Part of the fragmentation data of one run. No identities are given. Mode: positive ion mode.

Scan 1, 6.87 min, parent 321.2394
163.113 (11), 231.948 (12), 282.095 (10), 298.085 (7), 303.226 (17), 319.218 (12), 319.260 (7), 319.315 (9), 321.237 (100)

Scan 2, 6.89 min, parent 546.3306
172.921 (10), 243.152 (7), 263.046 (50), 264.054 (7), 282.274 (8), 319.108 (37), 321.100 (8), 375.169 (100), 376.171 (15), 431.231 (19), 464.150 (7), 487.286 (67), 488.304 (15), 489.298 (7)

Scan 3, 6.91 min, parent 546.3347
263.047 (56), 264.041 (17), 264.826 (10), 313.201 (9), 319.111 (53), 320.116 (18), 375.172 (100), 376.179 (20), 431.235 (54), 432.224 (11), 487.291 (88), 488.295 (53), 489.296 (10), 505.165 (8)

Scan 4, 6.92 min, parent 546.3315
263.041 (46), 264.050 (13), 318.990 (8), 319.107 (28), 326.727 (9), 375.175 (73), 376.134 (8), 376.183 (19), 378.856 (8), 431.174 (9), 431.204 (10), 431.237 (34), 487.295 (100), 488.296 (24)

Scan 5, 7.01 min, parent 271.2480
89.050 (4), 109.100 (4), 123.122 (4), 191.172 (3), 194.212 (4), 211.206 (72), 212.212 (5), 213.215 (4), 229.215 (100), 230.216 (21), 231.199 (4), 247.222 (29), 248.115 (3), 248.237 (5)

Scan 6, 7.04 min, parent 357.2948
123.112 (17), 135.123 (14), 177.159 (17), 205.200 (5), 276.236 (11), 283.261 (11), 293.267 (19), 303.272 (14), 305.272 (10), 322.279 (6), 331.300 (9), 332.275 (11), 355.286 (20), 357.294 (100)

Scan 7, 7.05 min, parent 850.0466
164.961 (14), 191.035 (12), 230.921 (9), 247.928 (11), 264.938 (11), 319.938 (11), 366.791 (12), 411.943 (12), 655.950 (16), 675.941 (10), 790.971 (11), 807.993 (100), 808.947 (12), 809.025 (20)

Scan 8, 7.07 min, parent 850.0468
245.927 (11), 276.104 (10), 390.932 (7), 407.751 (7), 432.701 (7), 543.970 (11), 551.952 (7), 574.015 (7), 675.975 (17), 790.021 (7), 807.869 (8), 807.995 (100), 808.998 (19), 850.043 (16)

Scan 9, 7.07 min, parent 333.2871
158.079 (19), 315.280 (14), 316.262 (12), 331.194 (11), 333.284 (100)

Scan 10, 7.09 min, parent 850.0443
155.979 (16), 166.025 (17), 319.936 (19), 340.936 (16), 368.959 (14), 436.140 (13), 635.966 (19), 675.953 (13), 807.820 (15), 808.013 (100), 809.024 (13), 809.999 (20), 811.098 (17), 850.042 (48)

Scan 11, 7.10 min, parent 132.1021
86.097 (64), 132.101 (100)

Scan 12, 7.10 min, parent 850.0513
236.954 (21), 248.913 (11), 261.114 (10), 268.903 (11), 300.907 (10), 319.939 (13), 339.916 (10), 392.308 (15), 409.938 (11), 523.990 (11), 675.980 (28), 808.004 (100), 809.011 (28), 850.043 (59)

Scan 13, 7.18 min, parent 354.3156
118.070 (17), 147.089 (21), 164.923 (16), 226.038 (13), 230.136 (16), 239.087 (14), 251.276 (14), 303.196 (16), 313.292 (17), 331.304 (100), 332.309 (15), 338.273 (15), 338.327 (28), 354.311 (21)

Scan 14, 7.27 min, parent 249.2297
103.863 (18), 123.103 (25), 185.985 (13), 234.213 (5), 249.228 (100)

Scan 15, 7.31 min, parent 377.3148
109.102 (9), 163.124 (10), 315.182 (12), 331.330 (3), 359.301 (61), 360.313 (25), 377.315 (100)

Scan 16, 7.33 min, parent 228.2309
85.039 (8), 109.101 (8), 181.091 (9), 209.119 (6), 210.084 (13), 211.104 (8), 228.228 (100)

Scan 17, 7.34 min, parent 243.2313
87.030 (53), 89.054 (56), 97.064 (79), 102.053 (76), 121.099 (40), 196.107 (46), 201.187 (100), 207.163 (77)

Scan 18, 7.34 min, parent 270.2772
189.165 (8), 191.172 (9), 213.107 (12), 251.235 (7), 253.144 (5), 253.189 (7), 270.275 (100)

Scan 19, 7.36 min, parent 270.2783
166.052 (78), 181.162 (100)

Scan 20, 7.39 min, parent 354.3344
95.084 (18), 97.101 (51), 109.101 (16), 111.118 (24), 165.157 (15), 198.184 (13), 211.162 (12), 212.191 (13), 301.287 (14), 319.299 (40), 331.303 (38), 336.322 (100), 337.305 (29), 354.330 (55)

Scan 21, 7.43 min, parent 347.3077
123.147 (5), 209.074 (9), 239.241 (10), 258.277 (6), 263.228 (10), 271.259 (8), 334.319 (14), 347.304 (100)

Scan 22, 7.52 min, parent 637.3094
165.163 (3), 242.057 (6), 282.826 (3), 337.027 (19), 393.086 (4), 394.086 (10), 469.069 (4), 525.177 (12), 581.078 (4), 581.173 (5), 581.239 (27), 582.237 (16), 635.329 (3), 637.304 (100)

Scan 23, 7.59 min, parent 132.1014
86.084 (47), 86.096 (100)

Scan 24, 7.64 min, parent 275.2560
233.129 (100), 234.068 (7), 234.130 (19), 235.142 (21), 251.141 (31), 257.228 (14)

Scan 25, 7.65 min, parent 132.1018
86.098 (31), 87.725 (24), 132.098 (100)

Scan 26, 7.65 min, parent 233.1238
232.104 (18), 233.080 (31), 233.122 (100)

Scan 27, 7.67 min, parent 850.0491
237.065 (10), 247.008 (18), 248.915 (23), 297.815 (11), 328.186 (12), 369.949 (12), 409.931 (12), 451.954 (13), 471.963 (19), 675.976 (16), 807.932 (32), 807.992 (100), 809.013 (55), 850.041 (51)

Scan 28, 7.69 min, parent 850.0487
227.003 (8), 243.915 (9), 250.899 (10), 254.959 (10), 562.223 (9), 563.971 (11), 655.983 (16), 675.982 (27), 807.856 (10), 807.888 (13), 808.007 (100), 808.952 (10), 809.000 (20), 850.055 (43)

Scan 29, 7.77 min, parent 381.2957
169.038 (73), 268.086 (82), 279.114 (90), 377.857 (42), 379.192 (70), 379.297 (100)

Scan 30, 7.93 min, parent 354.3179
93.071 (46), 136.122 (61), 141.130 (32), 179.111 (43), 185.146 (37), 196.865 (33), 222.055 (30), 230.137 (50), 265.091 (43), 313.254 (55), 313.298 (38), 331.302 (100), 349.309 (30), 352.179 (31)

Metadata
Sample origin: Staphylococcus pasteuri
Acquired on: maXis
Medium: Tryptic Soy Broth
Setting: healthy human skin isolate
Extract: methanol
Material: bacterial culture supernatant extract
Data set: Staphylococcus healthy skin isolates
